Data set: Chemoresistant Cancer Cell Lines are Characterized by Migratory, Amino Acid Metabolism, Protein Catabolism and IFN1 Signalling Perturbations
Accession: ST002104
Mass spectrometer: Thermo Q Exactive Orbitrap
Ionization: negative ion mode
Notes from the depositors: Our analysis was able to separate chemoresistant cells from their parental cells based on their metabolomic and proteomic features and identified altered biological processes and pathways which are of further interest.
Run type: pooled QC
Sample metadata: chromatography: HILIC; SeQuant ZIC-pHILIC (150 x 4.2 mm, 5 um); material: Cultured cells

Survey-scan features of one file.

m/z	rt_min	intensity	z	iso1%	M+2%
297.767	13.04	7.0e5	-	-	-
354.440	13.04	4.4e5	-	-	-
320.092	13.05	1.0e6	-	-	-
413.976	13.05	8.1e5	-	-	-
295.769	13.08	9.8e5	-	-	-
315.733	13.08	5.3e5	-	-	-
519.940	13.08	3.9e5	-	-	-
287.052	13.10	5.7e5	-	-	-
328.664	13.11	7.7e5	-	-	-
226.800	13.11	3.9e5	-	-	-
267.025	13.13	1.1e6	-	-	-
336.655	13.13	5.4e5	-	-	-
334.657	13.14	1.2e6	-	-	-
218.793	13.14	6.5e5	-	-	-
384.700	13.16	4.0e5	-	-	-
118.897	13.17	3.1e6	-	-	-
212.800	13.17	2.8e6	-	-	-
216.795	13.17	2.7e6	-	-	-
332.659	13.17	1.9e6	-	-	-
330.662	13.17	1.9e6	-	-	-
321.696	13.17	5.1e5	-	-	-
389.691	13.17	4.4e5	-	-	-
224.802	13.19	5.3e5	-	-	-
664.116	13.28	3.2e6	-	-	-
270.003	13.31	5.5e5	-	-	-
686.098	13.32	1.2e6	1	24	-
665.119	13.32	8.9e5	1	27	-
331.555	13.32	7.4e5	-	-	-
186.020	13.32	5.1e5	-	-	-
204.031	13.34	5.9e5	-	-	-
248.021	13.35	9.1e5	-	-	-
375.966	13.35	5.1e5	-	-	-
236.923	13.35	4.9e5	-	-	-
309.995	13.35	4.1e5	-	-	-
232.928	13.37	2.7e6	-	-	-
234.926	13.39	2.1e6	-	-	-
323.078	13.40	8.9e5	1	16	-
157.011	13.40	4.3e5	-	-	-
262.976	13.40	3.9e5	-	-	-
135.040	13.42	4.5e5	-	-	-
172.036	13.45	2.2e6	2	12	-
102.056	13.45	5.2e5	-	-	-
345.079	13.48	8.9e5	1	20	-
96.988	13.48	4.7e5	-	-	-
367.061	13.48	4.7e5	-	-	-
278.952	13.49	7.2e5	-	-	-
149.045	13.49	6.4e5	-	-	-
280.103	13.51	1.0e6	-	-	-
276.954	13.51	8.6e5	-	-	-
205.009	13.52	4.4e5	-	-	-
558.948	13.52	4.0e5	-	-	-
285.020	13.54	1.2e6	-	-	-
216.970	13.54	8.2e5	-	-	-
214.991	13.54	5.8e5	-	-	-
193.009	13.54	4.4e5	-	-	-
171.027	13.54	4.3e5	-	-	-
320.955	13.54	4.0e5	-	-	-
388.906	13.54	3.9e5	-	-	-
201.038	13.55	2.2e6	-	-	-
143.035	13.55	2.0e6	-	-	-
131.035	13.55	8.5e5	-	-	-
167.021	13.55	8.2e5	-	-	-
263.038	13.55	8.2e5	-	-	-
364.944	13.55	6.8e5	-	-	-
312.953	13.55	5.5e5	-	-	-
178.815	13.55	5.4e5	-	-	-
244.965	13.55	5.2e5	-	-	-
139.001	13.57	1.4e6	-	-	-
474.966	13.57	1.0e6	-	-	-
290.088	13.57	9.0e5	-	-	-
111.006	13.57	7.4e5	-	-	-
87.008	13.57	7.0e5	-	-	-
342.963	13.57	6.4e5	-	-	-
242.051	13.57	6.3e5	-	-	-
359.119	13.57	6.1e5	-	-	-
258.981	13.57	5.8e5	-	-	-
412.966	13.57	5.7e5	-	-	-
280.963	13.57	5.4e5	-	-	-
386.927	13.57	4.6e5	-	-	-
161.045	13.58	2.7e6	1	10	-
245.027	13.58	2.4e6	-	-	-
112.985	13.58	1.4e6	-	-	-
119.035	13.58	1.0e6	-	-	-
215.032	13.58	9.1e5	-	-	-
390.984	13.58	7.0e5	-	-	-
307.002	13.58	4.1e5	-	-	-
113.024	13.60	2.3e6	1	8	-
366.108	13.60	7.4e5	-	-	-
352.945	13.60	6.2e5	-	-	-
236.999	13.60	4.4e5	-	-	-
367.105	13.61	2.0e6	1	21	-
379.085	13.61	9.6e5	1	21	-
759.178	13.61	6.5e5	-	-	-
252.388	13.61	5.3e5	-	-	-
496.948	13.63	1.0e6	-	-	-
580.930	13.63	4.9e5	-	-	-
352.062	13.64	9.9e5	-	-	-
314.023	13.66	7.7e5	-	-	-
346.055	13.66	7.1e5	-	-	-
232.020	13.66	7.0e5	-	-	-
